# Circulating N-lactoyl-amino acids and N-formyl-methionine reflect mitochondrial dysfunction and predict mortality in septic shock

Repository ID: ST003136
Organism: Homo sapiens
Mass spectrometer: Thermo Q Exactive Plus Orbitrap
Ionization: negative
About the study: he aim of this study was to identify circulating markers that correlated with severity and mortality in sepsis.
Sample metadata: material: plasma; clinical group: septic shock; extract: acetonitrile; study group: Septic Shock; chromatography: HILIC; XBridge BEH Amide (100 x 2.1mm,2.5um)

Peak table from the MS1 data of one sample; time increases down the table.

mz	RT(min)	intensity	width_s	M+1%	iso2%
632.203	1.86	7.1e4	16	-	-
222.992	1.86	6.1e4	13	-	-
517.199	1.86	5.4e4	14	-	-
83.036	1.86	5.4e4	8	-	-
147.012	1.86	3.8e4	9	-	-
456.085	1.86	3.5e4	6	-	-
164.986	1.86	3.2e4	8	-	-
714.318	1.86	2.9e4	7	-	-
85.004	1.88	8.6e5	15	-	-
116.043	1.88	8.0e5	6	-	-
301.086	1.88	2.0e5	15	20	-
115.036	1.88	1.1e5	7	-	-
338.033	1.88	9.1e4	13	-	-
129.041	1.88	7.9e4	28	-	-
600.139	1.88	6.5e4	39	-	-
233.027	1.88	6.2e4	20	-	-
232.163	1.88	6.1e4	21	-	-
636.090	1.88	5.8e4	7	-	-
602.347	1.88	5.5e4	11	-	-
94.030	1.88	5.3e4	25	-	-
188.072	1.88	5.0e4	11	-	-
631.182	1.88	4.4e4	7	-	-
201.132	1.88	4.2e4	14	-	-
162.020	1.88	4.1e4	19	-	-
171.056	1.88	3.8e4	11	-	-
173.072	1.88	3.6e4	12	-	-
203.129	1.88	3.4e4	13	-	-
414.072	1.90	3.8e5	7	19	-
145.087	1.90	1.5e5	27	-	-
417.083	1.90	1.4e5	7	-	-
197.043	1.90	8.7e4	14	-	-
239.060	1.90	8.2e4	50	-	-
72.693	1.90	8.2e4	7	-	-
160.040	1.90	7.3e4	15	-	-
439.180	1.90	6.6e4	32	-	-
115.045	1.90	4.0e4	7	-	-
398.971	1.92	3.8e5	14	23	-
242.176	1.92	3.8e5	25	19	-
90.986	1.92	1.0e5	6	-	-
516.093	1.92	5.8e4	8	-	-
168.981	1.92	5.4e4	7	-	-
716.317	1.92	4.9e4	16	-	-
511.256	1.92	4.8e4	7	-	-
554.129	1.92	4.4e4	23	-	-
151.040	1.94	6.3e5	6	-	-
73.030	1.94	6.2e5	19	-	-
392.138	1.94	4.9e4	13	-	-
207.051	1.94	4.2e4	21	-	-
118.005	1.94	4.0e4	12	-	-
174.056	1.94	3.4e4	9	-	-
221.067	1.96	1.8e5	13	-	-
120.045	1.96	1.0e5	25	-	-
74.763	1.96	1.0e5	22	-	-
117.044	1.96	8.8e4	18	-	-
453.086	1.96	8.1e4	15	-	-
383.028	1.96	5.0e4	22	-	-
143.035	1.96	4.1e4	9	-	-
187.097	1.96	4.1e4	18	-	-
277.093	1.96	3.7e4	8	-	-
207.089	1.98	8.5e5	22	11	-
87.045	1.98	4.3e5	16	-	-
72.582	1.98	3.2e5	11	-	-
179.035	1.98	2.5e5	25	15	-
458.053	1.98	1.9e5	7	-	-
256.053	1.98	1.8e5	21	-	-
381.049	1.98	1.4e5	23	-	-
390.141	1.98	1.4e5	13	-	-
353.380	1.98	1.1e5	21	-	-
72.693	1.98	9.2e4	6	-	-
461.063	1.98	7.9e4	7	-	-
675.195	1.98	7.0e4	12	-	-
136.991	1.98	6.5e4	15	-	-
353.203	1.98	5.4e4	23	-	-
132.020	1.98	5.4e4	7	-	-
158.952	1.98	5.0e4	9	-	-
213.078	1.98	4.7e4	46	-	-
102.020	1.98	4.6e4	5	-	-
150.002	1.98	3.9e4	23	-	-
516.546	1.98	3.7e4	6	-	-
296.245	1.98	3.4e4	11	-	-
134.047	1.98	3.4e4	8	-	-
80.917	2.00	3.3e5	4	-	-
200.129	2.00	2.7e5	33	-	-
78.918	2.00	2.6e5	7	-	-
406.021	2.00	2.4e5	8	-	-
489.057	2.00	1.6e5	8	-	-
352.935	2.00	8.3e4	9	-	-
253.072	2.00	7.6e4	19	-	-
469.208	2.00	6.8e4	14	-	-
108.046	2.00	6.5e4	23	-	-
838.189	2.00	6.5e4	15	-	-
474.174	2.00	4.8e4	27	-	-
163.051	2.00	4.8e4	12	-	-
380.999	2.00	4.8e4	6	-	-
301.885	2.00	4.5e4	18	-	-
120.057	2.00	4.5e4	46	-	-
249.161	2.00	3.6e4	12	-	-
621.081	2.02	9.5e4	13	-	-
132.996	2.02	4.6e4	11	-	-
377.109	2.02	4.2e4	13	-	-
349.568	2.02	3.7e4	11	-	-
116.080	2.04	1.3e5	16	-	-
147.045	2.04	8.9e4	19	-	-
447.206	2.04	6.6e4	29	-	-
353.237	2.04	4.3e4	28	-	-
198.113	2.04	3.7e4	11	-	-
93.035	2.06	2.3e5	26	-	-
127.040	2.06	2.0e5	38	-	-
215.071	2.06	1.5e5	25	-	-
221.129	2.06	8.8e4	8	-	-
301.683	2.06	8.2e4	16	-	-
125.036	2.06	7.6e4	26	-	-
124.052	2.06	7.1e4	19	-	-
370.136	2.06	6.9e4	8	-	-
705.174	2.06	5.9e4	22	-	-
885.548	2.06	5.8e4	8	-	-
500.084	2.06	5.5e4	15	-	-
122.025	2.06	5.3e4	47	-	-
298.987	2.06	4.4e4	20	-	-
356.809	2.06	4.2e4	11	-	-
122.976	2.06	4.1e4	11	-	-
126.019	2.06	3.3e4	18	-	-
135.020	2.06	3.2e4	15	-	-
561.332	2.06	3.1e4	15	-	-
121.032	2.06	2.8e4	8	-	-
151.040	2.08	7.2e5	19	8	-
817.211	2.08	2.3e5	23	35	-
402.951	2.08	1.7e5	15	-	-
189.004	2.08	1.6e5	16	-	-
265.075	2.08	1.1e5	73	-	-
317.099	2.08	7.6e4	7	-	-
485.045	2.08	6.4e4	15	-	-
123.056	2.08	5.1e4	25	-	-
331.655	2.08	5.0e4	13	-	-
117.019	2.10	1.5e5	23	-	-
373.607	2.10	1.4e5	14	-	-
303.681	2.10	1.1e5	16	-	-
114.986	2.10	7.7e4	16	-	-
181.842	2.10	7.1e4	16	-	-
145.041	2.10	5.4e4	20	-	-
176.035	2.10	5.3e4	37	-	-
376.077	2.10	4.9e4	20	-	-
371.609	2.10	4.4e4	11	-	-
400.954	2.12	1.7e5	14	-	-
451.291	2.12	4.9e4	25	-	-
167.851	2.12	4.5e4	18	-	-
140.035	2.12	3.3e4	8	-	-
287.086	2.12	3.3e4	8	-	-
107.050	2.14	5.8e5	4	-	-
180.842	2.14	5.5e5	18	-	-
437.090	2.14	4.5e5	19	-	-
353.179	2.14	2.3e5	40	-	-
382.965	2.14	1.8e5	12	-	-
71.014	2.14	1.4e5	40	-	-
182.825	2.14	1.3e5	15	-	-
435.054	2.14	9.4e4	12	-	-
224.763	2.14	7.7e4	20	-	-
400.057	2.14	6.9e4	9	-	-
169.849	2.14	6.6e4	19	-	-
433.111	2.14	6.3e4	14	-	-
618.064	2.14	6.3e4	13	-	-
339.002	2.14	5.6e4	8	-	-
96.021	2.14	4.5e4	16	-	-
270.928	2.14	4.3e4	8	-	-
114.038	2.14	3.8e4	13	-	-
140.919	2.16	7.8e5	14	-	-
142.917	2.16	7.4e5	15	-	-
816.208	2.16	5.3e5	25	-	-
870.323	2.16	5.0e5	29	52	17
115.004	2.16	4.1e5	13	-	-
516.124	2.16	1.4e5	14	-	-
516.105	2.16	9.7e4	28	-	-
435.061	2.16	7.6e4	11	-	-
613.147	2.16	5.9e4	25	-	-
336.661	2.16	5.2e4	15	-	-
244.932	2.16	5.2e4	44	-	-
333.091	2.16	4.9e4	23	-	-
268.930	2.16	4.3e4	12	-	-
176.850	2.16	3.5e4	9	-	-
116.035	2.16	3.2e4	7	-	-
100.004	2.17	2.5e5	16	-	-
375.605	2.17	2.0e5	14	-	-
377.603	2.17	1.4e5	14	-	-
166.059	2.17	1.4e5	23	-	-
444.037	2.17	1.2e5	18	-	-
343.085	2.17	1.1e5	22	-	-
173.035	2.17	7.6e4	22	-	-
161.009	2.17	6.6e4	11	-	-
860.189	2.17	5.3e4	12	-	-
599.163	2.17	5.3e4	8	-	-
72.993	2.19	4.0e5	14	-	-
156.041	2.19	2.8e5	24	-	-
167.083	2.19	1.5e5	25	-	-
255.621	2.19	1.0e5	24	-	-
140.986	2.19	7.2e4	15	-	-
194.997	2.19	6.6e4	24	-	-
180.827	2.19	6.0e4	14	-	-
601.172	2.19	5.4e4	15	-	-
119.050	2.19	4.8e4	13	-	-
257.078	2.19	4.2e4	9	-	-
313.078	2.19	4.1e4	26	-	-
73.030	2.21	6.0e5	44	-	-
151.051	2.21	3.3e5	14	-	-
336.160	2.21	1.7e5	14	-	-
352.940	2.21	1.1e5	7	-	-
620.062	2.21	6.1e4	14	-	-
166.993	2.21	5.5e4	33	-	-
112.955	2.21	4.3e4	6	-	-
454.172	2.23	2.2e5	18	34	-
211.072	2.23	1.9e5	13	-	-
305.679	2.23	5.8e4	14	-	-
449.082	2.25	6.3e5	13	24	102
178.844	2.25	5.6e5	18	-	-
111.020	2.25	2.5e5	14	-	-
97.041	2.25	2.4e5	111	-	-
510.253	2.25	2.3e5	14	32	-
669.208	2.25	2.1e5	14	34	-
582.378	2.25	1.7e5	14	24	-
124.040	2.25	1.6e5	20	-	-
222.765	2.25	1.5e5	19	-	-
105.038	2.25	1.0e5	32	-	-
179.844	2.25	8.4e4	15	-	-
438.093	2.25	7.1e4	16	-	-
451.138	2.25	5.8e4	24	-	-
487.043	2.25	5.8e4	12	-	-
467.155	2.25	5.7e4	35	-	-
256.122	2.25	5.1e4	8	-	-
137.036	2.25	3.9e4	7	-	-
141.092	2.25	3.9e4	14	-	-
200.031	2.27	4.1e5	22	-	-
212.075	2.27	3.4e5	120	-	-
438.177	2.27	2.3e5	33	-	-
580.362	2.27	2.2e5	19	34	-
248.111	2.27	1.8e5	19	-	-
455.069	2.27	1.4e5	7	-	-
449.255	2.27	1.4e5	15	29	-
457.067	2.27	1.0e5	9	-	-
354.141	2.27	1.0e5	33	-	-
321.003	2.27	9.1e4	7	-	-
578.246	2.27	8.3e4	13	-	-
349.571	2.27	5.6e4	14	-	-
356.806	2.27	5.5e4	20	-	-
335.151	2.27	5.0e4	8	-	-
602.347	2.27	4.8e4	11	-	-
552.331	2.27	3.8e4	17	-	-
157.062	2.27	3.4e4	17	-	-
108.274	2.27	3.4e4	13	-	-
145.041	2.27	3.2e4	13	-	-
554.199	2.29	1.8e5	11	31	-
88.292	2.29	1.5e5	40	-	-
323.019	2.29	1.3e5	31	-	-
113.036	2.29	1.1e5	13	-	-
319.004	2.29	9.4e4	11	-	-
74.025	2.29	8.6e4	76	-	-
113.061	2.29	8.1e4	25	-	-
343.004	2.29	8.1e4	29	-	-
113.019	2.29	7.4e4	22	-	-
725.329	2.29	7.2e4	15	-	-
354.182	2.29	7.0e4	38	-	-
143.046	2.29	6.9e4	14	-	-
233.155	2.29	5.3e4	49	-	-
198.114	2.29	4.4e4	10	-	-
563.347	2.29	4.3e4	9	-	-
147.066	2.29	3.9e4	20	-	-
106.047	2.29	3.6e4	11	-	-
239.079	2.31	4.1e5	12	13	-
435.163	2.31	2.3e5	13	28	-
578.346	2.31	2.2e5	26	33	-
175.025	2.31	1.2e5	18	-	-
174.043	2.31	6.6e4	17	-	-
77.468	2.31	6.4e4	5	-	-
457.171	2.31	6.1e4	13	-	-
263.130	2.31	5.3e4	8	-	-
675.196	2.31	4.9e4	6	-	-
163.113	2.31	4.1e4	19	-	-
267.124	2.33	8.5e5	32	16	-
389.137	2.33	8.1e5	18	-	-
554.346	2.33	7.2e5	27	29	8
174.056	2.33	2.3e5	21	-	-
78.595	2.33	1.6e5	7	-	-
417.160	2.33	1.6e5	15	-	-
453.086	2.33	1.4e5	12	-	-
537.331	2.33	1.4e5	25	32	-
729.310	2.33	1.3e5	10	44	-
500.278	2.33	1.2e5	19	-	-
125.047	2.33	9.5e4	12	-	-
544.064	2.33	6.7e4	13	-	-
759.287	2.33	6.5e4	12	-	-
78.706	2.33	6.3e4	6	-	-
139.051	2.33	4.8e4	17	-	-
848.493	2.33	4.0e4	6	-	-
428.042	2.33	3.8e4	11	-	-
453.117	2.33	3.6e4	5	-	-
479.297	2.33	3.5e4	11	-	-
220.887	2.33	3.5e4	23	-	-
95.014	2.33	3.4e4	10	-	-
152.072	2.33	2.7e4	8	-	-
723.323	2.35	5.2e5	16	38	-
437.143	2.35	2.4e5	11	-	-
183.103	2.35	1.5e5	36	-	-
146.987	2.35	1.4e5	30	-	-
106.044	2.35	1.2e5	19	-	-
351.145	2.35	9.9e4	28	-	-
524.278	2.35	9.4e4	12	-	-
375.143	2.35	8.5e4	10	-	-
745.306	2.35	7.2e4	10	-	-
183.027	2.35	7.0e4	11	-	-
561.331	2.35	4.6e4	8	-	-
442.951	2.35	4.3e4	9	-	-
223.134	2.35	3.3e4	10	-	-
127.015	2.35	2.9e4	13	-	-
687.059	2.37	6.7e5	10	21	-
130.066	2.37	1.5e5	19	-	-
199.109	2.37	8.8e4	12	-	-
411.119	2.37	7.0e4	12	-	-
556.326	2.37	4.8e4	11	-	-
593.246	2.37	4.6e4	10	-	-
142.051	2.37	3.1e4	15	-	-
156.991	2.39	2.9e5	49	-	-
223.061	2.39	2.5e5	9	-	-
169.123	2.39	1.3e5	29	-	-
241.075	2.39	6.1e4	11	-	-
182.093	2.39	5.5e4	13	-	-
160.040	2.39	5.0e4	12	-	-
447.037	2.39	4.1e4	10	-	-
110.036	2.39	4.0e4	16	-	-
406.021	2.41	4.3e5	11	11	-
181.054	2.41	7.9e4	10	-	-
135.096	2.41	4.0e4	9	-	-
225.095	2.41	3.9e4	24	-	-
134.047	2.41	3.1e4	15	-	-
391.135	2.43	3.2e5	25	25	-
379.002	2.43	3.0e5	11	-	-
129.019	2.43	2.4e5	15	-	-
713.188	2.43	1.4e5	11	30	-
381.000	2.43	9.8e4	10	-	-
478.294	2.43	8.8e4	18	-	-
649.196	2.43	8.5e4	10	-	-
427.114	2.43	4.3e4	5	-	-
100.986	2.43	4.0e4	6	-	-
842.291	2.43	3.3e4	5	-	-
137.036	2.43	3.3e4	7	-	-
167.108	2.43	3.0e4	9	-	-
639.061	2.45	8.1e4	7	-	-
124.052	2.45	7.0e4	17	-	-
275.055	2.45	4.9e4	11	-	-
469.080	2.45	4.5e4	7	-	-
390.141	2.48	1.9e5	18	-	-
136.892	2.48	9.9e4	6	-	-
665.191	2.48	9.7e4	7	-	-
96.970	2.50	2.3e5	7	-	-
99.007	2.50	1.3e5	18	-	-
263.044	2.50	1.0e5	13	-	-
98.967	2.50	8.3e4	7	-	-
204.066	2.52	7.1e5	25	12	-
145.051	2.52	3.2e5	12	-	-
476.278	2.52	1.5e5	21	38	-
181.051	2.52	1.5e5	13	-	-
143.071	2.52	1.3e5	15	-	-
175.984	2.52	9.0e4	7	-	-
143.082	2.52	7.2e4	6	-	-
295.192	2.52	6.8e4	13	-	-
156.001	2.52	5.9e4	13	-	-
179.071	2.52	5.4e4	10	-	-
254.961	2.52	4.6e4	7	-	-
297.170	2.52	4.3e4	12	-	-
120.016	2.52	3.9e4	18	-	-
215.071	2.54	6.3e5	12	15	-
175.097	2.54	4.5e5	10	-	-
227.067	2.54	3.0e5	11	-	-
233.056	2.54	2.7e5	12	-	-
469.226	2.54	2.7e5	8	24	-
178.018	2.54	2.6e5	17	-	-
154.947	2.54	1.7e5	10	-	-
179.038	2.54	1.6e5	64	-	-
511.109	2.54	1.5e5	12	-	-
193.035	2.54	1.4e5	11	-	-
369.175	2.54	1.4e5	6	-	-
313.134	2.54	1.3e5	16	-	-
176.984	2.54	1.3e5	13	-	-
253.615	2.54	1.3e5	7	-	-
288.611	2.54	1.2e5	5	-	-
377.031	2.54	1.2e5	8	-	-
224.057	2.54	1.1e5	8	-	-
232.979	2.54	1.1e5	10	-	-
201.113	2.54	1.0e5	12	-	-
332.984	2.54	8.5e4	7	-	-
526.080	2.54	8.2e4	12	-	-
319.140	2.54	7.7e4	12	-	-
227.129	2.54	7.6e4	12	-	-
179.035	2.54	7.0e4	14	-	-
357.003	2.54	6.9e4	8	-	-
85.066	2.54	6.2e4	18	-	-
297.811	2.54	6.1e4	8	-	-
237.077	2.54	6.0e4	5	-	-
223.020	2.54	5.9e4	5	-	-
207.103	2.54	5.9e4	17	-	-
166.984	2.54	5.8e4	21	-	-
303.171	2.54	5.2e4	17	-	-
264.106	2.54	5.1e4	10	-	-
